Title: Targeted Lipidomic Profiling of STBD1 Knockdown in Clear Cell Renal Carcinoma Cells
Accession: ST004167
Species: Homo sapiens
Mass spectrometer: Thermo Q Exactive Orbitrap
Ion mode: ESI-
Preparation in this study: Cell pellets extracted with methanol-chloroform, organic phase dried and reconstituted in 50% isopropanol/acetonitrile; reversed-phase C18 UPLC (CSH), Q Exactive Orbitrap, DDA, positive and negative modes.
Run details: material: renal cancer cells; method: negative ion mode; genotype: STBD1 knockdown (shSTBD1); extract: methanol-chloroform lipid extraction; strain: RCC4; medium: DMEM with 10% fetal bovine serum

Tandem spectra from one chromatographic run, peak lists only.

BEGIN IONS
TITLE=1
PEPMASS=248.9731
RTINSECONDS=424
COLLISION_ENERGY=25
248.9731 100
112.9844 1
END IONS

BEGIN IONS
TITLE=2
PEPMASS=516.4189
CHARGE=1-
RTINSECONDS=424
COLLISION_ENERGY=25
97.4775 100
488.6639 14
122.5915 12
END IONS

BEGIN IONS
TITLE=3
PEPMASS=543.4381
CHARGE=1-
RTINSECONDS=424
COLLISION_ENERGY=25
97.4761 100
99.2329 64
89.5941 62
195.5797 60
108.1506 58
92.2193 56
181.7617 55
229.5226 55
194.7812 55
81.6912 53
END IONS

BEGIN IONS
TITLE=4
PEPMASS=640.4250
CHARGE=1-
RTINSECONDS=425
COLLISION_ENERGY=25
115.9197 100
158.9748 97
100.9320 51
219.0950 47
174.9509 46
END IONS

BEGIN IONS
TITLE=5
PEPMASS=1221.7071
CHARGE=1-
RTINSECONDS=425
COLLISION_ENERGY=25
290.0885 100
1153.7206 81
312.0700 42
87.0068 40
112.9841 22
1175.6932 22
981.2430 20
END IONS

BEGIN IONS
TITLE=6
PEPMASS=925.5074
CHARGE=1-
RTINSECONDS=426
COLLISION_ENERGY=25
857.5209 100
303.2329 23
255.2321 18
391.2274 13
241.0115 11
143.1016 8
887.3942 8
297.0356 7
864.2945 7
END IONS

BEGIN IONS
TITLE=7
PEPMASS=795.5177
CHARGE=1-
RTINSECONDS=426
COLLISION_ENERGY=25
303.2326 100
255.2318 85
795.5248 85
281.2490 77
329.2479 66
334.9468 47
766.0482 43
111.1396 42
287.7916 42
462.2249 41
END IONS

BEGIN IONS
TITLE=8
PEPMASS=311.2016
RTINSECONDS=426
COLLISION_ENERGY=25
174.9555 100
311.1982 100
149.0963 16
146.9602 15
292.9381 7
END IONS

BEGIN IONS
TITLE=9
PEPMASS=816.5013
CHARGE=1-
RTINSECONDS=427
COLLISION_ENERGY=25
112.9843 100
291.8883 8
471.7517 7
720.5385 7
338.7082 7
148.0643 7
125.8673 6
98.0576 6
127.9637 5
END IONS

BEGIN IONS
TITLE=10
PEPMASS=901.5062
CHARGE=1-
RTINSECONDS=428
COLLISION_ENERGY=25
833.5166 100
241.0110 27
281.2490 27
253.2173 16
579.2951 15
417.2444 14
429.6627 14
451.7895 13
382.1137 12
169.1790 11
END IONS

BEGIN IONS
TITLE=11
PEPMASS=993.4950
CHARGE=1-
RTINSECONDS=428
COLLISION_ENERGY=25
857.5176 100
241.0122 49
954.4977 34
383.9848 25
136.9062 24
END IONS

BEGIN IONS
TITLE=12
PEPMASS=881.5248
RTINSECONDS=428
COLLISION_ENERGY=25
112.9843 100
581.2538 20
581.1766 17
509.5179 14
328.6908 12
291.7004 12
END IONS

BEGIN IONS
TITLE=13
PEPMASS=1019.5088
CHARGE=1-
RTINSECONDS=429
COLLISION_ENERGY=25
883.5355 100
241.0117 26
281.2479 20
303.2326 18
579.2925 12
223.0002 9
575.9876 8
194.0025 6
212.9817 6
97.9758 5
125.9329 5
END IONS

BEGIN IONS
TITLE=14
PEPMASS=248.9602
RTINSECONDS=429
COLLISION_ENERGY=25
112.9842 100
END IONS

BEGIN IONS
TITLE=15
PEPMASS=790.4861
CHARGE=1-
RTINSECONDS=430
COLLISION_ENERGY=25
112.9844 100
97.4778 87
293.4288 19
189.5072 18
265.1416 18
98.0004 18
85.1266 17
230.5313 17
END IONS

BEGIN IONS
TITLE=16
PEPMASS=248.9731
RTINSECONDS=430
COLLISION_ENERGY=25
248.9731 100
112.9843 1
END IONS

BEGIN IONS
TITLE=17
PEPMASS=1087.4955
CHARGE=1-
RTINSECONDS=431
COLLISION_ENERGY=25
883.5308 100
330.9808 29
303.2328 18
241.0121 17
398.9706 16
281.2481 16
579.2928 12
417.2405 11
315.0504 8
701.5599 7
152.9944 7
267.7383 6
98.0615 5
END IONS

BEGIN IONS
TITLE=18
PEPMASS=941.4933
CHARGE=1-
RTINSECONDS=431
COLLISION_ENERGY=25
883.5314 100
303.2325 30
241.0120 24
281.2484 23
155.1810 12
417.2453 12
579.2975 12
398.0161 11
116.8673 10
END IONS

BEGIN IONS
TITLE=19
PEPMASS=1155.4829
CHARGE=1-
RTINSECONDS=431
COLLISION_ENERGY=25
883.5338 100
398.9681 77
330.9805 52
466.9573 20
748.0074 17
1014.2603 17
466.8954 17
433.1662 16
241.0115 16
806.4905 16
1047.2847 16
526.5720 16
108.1131 15
98.0045 14
222.8762 14
147.0010 13
108.9174 13
END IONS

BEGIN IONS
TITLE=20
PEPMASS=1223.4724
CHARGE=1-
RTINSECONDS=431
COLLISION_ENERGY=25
398.9685 100
883.5383 97
330.9815 40
424.9619 27
466.9590 22
611.4288 22
1130.5249 20
331.0448 19
161.1434 18
183.1010 18
399.3533 18
END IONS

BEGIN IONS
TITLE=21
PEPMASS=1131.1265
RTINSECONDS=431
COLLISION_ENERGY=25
849.5121 100
267.2289 96
185.1517 90
781.1016 88
END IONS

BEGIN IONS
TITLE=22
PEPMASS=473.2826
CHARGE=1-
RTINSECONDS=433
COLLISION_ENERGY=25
473.2824 100
450.3241 7
192.9646 7
END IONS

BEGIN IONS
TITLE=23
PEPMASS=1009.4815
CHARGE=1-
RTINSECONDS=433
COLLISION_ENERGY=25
883.5374 100
281.2482 23
928.0905 18
690.3632 18
241.0111 17
632.6232 16
96.0116 15
853.2604 15
594.4948 15
172.8081 14
209.1048 13
END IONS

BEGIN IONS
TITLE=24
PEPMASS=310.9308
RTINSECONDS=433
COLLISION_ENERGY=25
174.9554 100
149.0964 16
230.0739 14
END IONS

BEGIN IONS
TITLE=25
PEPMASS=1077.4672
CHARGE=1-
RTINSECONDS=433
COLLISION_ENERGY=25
883.5268 100
281.2508 31
661.5532 30
1027.1052 28
614.0311 25
152.9948 22
END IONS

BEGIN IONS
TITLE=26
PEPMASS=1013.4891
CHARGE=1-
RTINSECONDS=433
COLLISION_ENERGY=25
417.0114 100
398.9998 58
132.9674 41
697.0466 40
264.7751 40
329.1558 39
625.1458 38
131.0781 36
381.4650 35
386.3384 35
END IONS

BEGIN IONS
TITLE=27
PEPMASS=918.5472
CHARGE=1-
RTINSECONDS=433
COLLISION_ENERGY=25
409.2361 100
241.2172 94
581.2255 19
202.2580 15
290.3587 13
END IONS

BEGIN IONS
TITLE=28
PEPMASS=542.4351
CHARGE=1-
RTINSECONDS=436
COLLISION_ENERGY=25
515.3964 100
295.2157 94
165.0308 93
479.0132 91
138.1412 90
384.3289 85
98.0825 79
END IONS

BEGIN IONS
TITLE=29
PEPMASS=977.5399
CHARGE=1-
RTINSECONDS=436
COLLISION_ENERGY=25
909.5465 100
281.2484 32
241.0119 31
329.2487 21
286.0472 10
464.3341 10
END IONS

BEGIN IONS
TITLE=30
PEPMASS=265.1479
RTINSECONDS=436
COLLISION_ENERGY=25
265.1477 100
219.8455 19
97.4814 11
97.4762 11
96.9584 11
159.7427 8
140.7234 8
143.2310 7
104.8273 7
79.4043 7
END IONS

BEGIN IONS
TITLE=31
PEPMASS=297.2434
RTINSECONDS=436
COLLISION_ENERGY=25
297.2427 100
92.9257 15
END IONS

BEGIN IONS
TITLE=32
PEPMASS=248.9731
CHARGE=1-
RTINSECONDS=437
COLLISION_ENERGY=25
248.9731 100
112.9843 1
END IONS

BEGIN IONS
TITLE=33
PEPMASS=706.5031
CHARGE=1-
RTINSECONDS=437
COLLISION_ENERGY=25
706.5013 100
167.8121 27
415.6970 26
513.5878 26
185.0209 24
313.2219 24
397.2733 23
584.2778 22
269.8234 22
621.4465 20
END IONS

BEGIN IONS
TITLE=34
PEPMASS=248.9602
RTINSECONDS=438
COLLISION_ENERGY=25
112.9844 100
END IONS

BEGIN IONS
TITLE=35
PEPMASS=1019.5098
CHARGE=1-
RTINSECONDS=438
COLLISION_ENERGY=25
883.5319 100
303.2332 32
281.2484 28
500.9471 26
241.0130 25
986.5085 25
904.0796 25
924.0990 25
284.9600 22
778.4965 21
END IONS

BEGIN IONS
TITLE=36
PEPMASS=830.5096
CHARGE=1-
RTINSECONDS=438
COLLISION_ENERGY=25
115.9193 100
158.9745 77
100.9318 34
581.1848 15
581.2620 13
76.9429 11
467.9109 11
713.5599 10
586.5438 10
634.9683 10
464.2674 9
441.1749 9
END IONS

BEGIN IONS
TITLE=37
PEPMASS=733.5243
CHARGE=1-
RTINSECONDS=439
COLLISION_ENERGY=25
673.5198 100
255.2330 74
267.2331 73
244.2232 41
170.1860 39
END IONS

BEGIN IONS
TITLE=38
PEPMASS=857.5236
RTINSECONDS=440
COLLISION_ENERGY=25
112.9844 100
857.5153 17
349.1280 16
514.4992 14
245.1185 13
157.0167 13
172.2124 13
END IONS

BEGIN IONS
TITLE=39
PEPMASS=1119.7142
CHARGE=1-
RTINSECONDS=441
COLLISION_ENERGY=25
1119.7020 100
205.1594 44
683.3795 38
179.9297 31
1008.2488 30
121.0739 27
640.0874 26
282.2588 25
END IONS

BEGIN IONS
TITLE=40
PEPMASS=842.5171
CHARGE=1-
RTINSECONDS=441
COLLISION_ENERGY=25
112.9843 100
581.0804 33
124.9507 11
787.7702 11
78.9951 9
END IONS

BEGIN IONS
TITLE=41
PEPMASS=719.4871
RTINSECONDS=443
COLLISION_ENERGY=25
227.2006 100
719.4807 93
281.2487 67
659.5146 66
253.2173 65
255.2327 52
99.1349 21
361.0970 20
165.9293 17
END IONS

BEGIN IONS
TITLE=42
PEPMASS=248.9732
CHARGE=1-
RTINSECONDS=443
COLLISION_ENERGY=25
248.9731 100
112.9844 2
END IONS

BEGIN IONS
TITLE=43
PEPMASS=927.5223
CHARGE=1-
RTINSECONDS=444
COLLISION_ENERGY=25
859.5342 100
171.0056 15
241.0120 15
281.2493 13
279.2323 10
78.9572 9
488.1237 9
443.3736 8
515.7955 7
107.0286 7
END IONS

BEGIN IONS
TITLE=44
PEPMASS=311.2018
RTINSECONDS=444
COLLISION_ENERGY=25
174.9552 100
311.1982 93
149.0966 14
146.9603 11
216.8869 7
END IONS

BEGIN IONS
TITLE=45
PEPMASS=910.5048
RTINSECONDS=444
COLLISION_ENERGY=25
112.9844 100
241.0118 18
281.2496 11
180.9723 11
639.3699 9
375.7919 8
445.4611 8
226.8510 8
81.9811 7
END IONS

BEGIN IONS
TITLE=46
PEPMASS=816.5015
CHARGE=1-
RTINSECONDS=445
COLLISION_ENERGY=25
112.9843 100
580.9275 54
97.7693 20
213.0992 18
END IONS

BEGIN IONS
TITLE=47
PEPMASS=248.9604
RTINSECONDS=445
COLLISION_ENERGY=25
112.9843 100
END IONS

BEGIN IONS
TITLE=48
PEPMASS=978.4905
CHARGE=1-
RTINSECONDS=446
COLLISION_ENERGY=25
112.9844 100
581.1424 41
882.3036 14
794.1880 13
221.9863 12
132.0557 12
END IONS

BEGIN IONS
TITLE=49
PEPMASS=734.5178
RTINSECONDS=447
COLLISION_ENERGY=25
674.5316 100
168.0424 15
673.5287 6
END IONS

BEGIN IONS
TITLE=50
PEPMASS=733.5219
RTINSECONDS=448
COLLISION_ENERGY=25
673.5287 100
168.0423 16
78.9569 4
END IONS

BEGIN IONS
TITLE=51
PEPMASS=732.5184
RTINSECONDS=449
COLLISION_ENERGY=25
732.5189 100
645.4502 63
696.5429 59
106.9020 31
END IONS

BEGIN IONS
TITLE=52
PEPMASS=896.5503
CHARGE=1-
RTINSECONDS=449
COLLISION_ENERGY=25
828.5635 100
241.0113 17
241.2175 15
288.2921 13
539.2609 12
377.2107 8
152.9954 7
858.5727 6
111.0098 5
END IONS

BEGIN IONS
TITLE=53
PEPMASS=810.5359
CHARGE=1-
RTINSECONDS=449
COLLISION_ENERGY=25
112.9845 100
584.8010 11
278.9153 8
127.0895 7
241.8104 7
END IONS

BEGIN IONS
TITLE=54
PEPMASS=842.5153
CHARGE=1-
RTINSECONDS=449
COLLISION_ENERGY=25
112.9844 100
404.7110 8
150.9089 8
467.5628 8
128.8862 8
357.6538 7
77.9242 6
END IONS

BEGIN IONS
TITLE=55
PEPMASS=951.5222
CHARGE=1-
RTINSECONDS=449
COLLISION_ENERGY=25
883.5358 100
301.2160 15
241.0110 15
283.2635 11
152.9953 9
581.3044 9
112.9842 8
470.9986 8
419.2581 8
118.9624 8
501.2032 6
END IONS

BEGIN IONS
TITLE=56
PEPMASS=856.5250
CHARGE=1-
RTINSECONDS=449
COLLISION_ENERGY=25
115.9195 100
158.9746 85
100.9318 28
230.1756 12
328.1653 12
243.2728 10
146.8218 10
END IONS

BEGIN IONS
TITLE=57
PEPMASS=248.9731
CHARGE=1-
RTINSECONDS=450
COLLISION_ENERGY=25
248.9731 100
112.9843 2
END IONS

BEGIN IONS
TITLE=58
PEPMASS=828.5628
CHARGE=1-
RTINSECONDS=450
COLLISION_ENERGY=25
828.5621 100
288.2926 33
241.2171 31
241.0116 30
377.2101 17
539.2624 14
152.9948 9
223.0007 8
92.0646 6
297.0377 6
78.9577 4
586.3389 3
259.0222 2
557.2745 2
424.2848 2
END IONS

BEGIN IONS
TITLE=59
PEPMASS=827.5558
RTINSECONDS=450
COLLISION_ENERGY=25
827.5544 100
287.2856 35
241.2166 27
241.0114 26
377.2073 13
539.2576 12
297.0383 11
331.8697 10
142.9377 9
96.9672 8
END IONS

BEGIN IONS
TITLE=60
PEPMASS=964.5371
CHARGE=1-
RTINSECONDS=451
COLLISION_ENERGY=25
828.5640 100
241.0114 25
241.2168 20
288.2931 18
377.2105 14
539.2593 10
92.0646 7
497.4380 7
265.8196 6
END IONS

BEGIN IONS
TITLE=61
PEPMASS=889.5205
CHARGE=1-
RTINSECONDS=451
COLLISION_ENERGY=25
283.2662 100
821.5329 67
581.1493 62
327.2339 57
829.5583 30
269.3243 20
748.9308 18
369.7021 18
706.6740 15
END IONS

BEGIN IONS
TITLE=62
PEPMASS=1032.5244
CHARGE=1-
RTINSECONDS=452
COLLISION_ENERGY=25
828.5614 100
330.9796 23
398.9685 16
241.2181 16
839.0348 13
288.2953 12
787.0378 12
711.4911 11
END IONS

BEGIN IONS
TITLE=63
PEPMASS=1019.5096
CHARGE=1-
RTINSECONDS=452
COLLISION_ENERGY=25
883.5353 100
677.8707 26
241.0104 26
144.0233 24
533.1207 23
273.9348 20
114.0004 19
END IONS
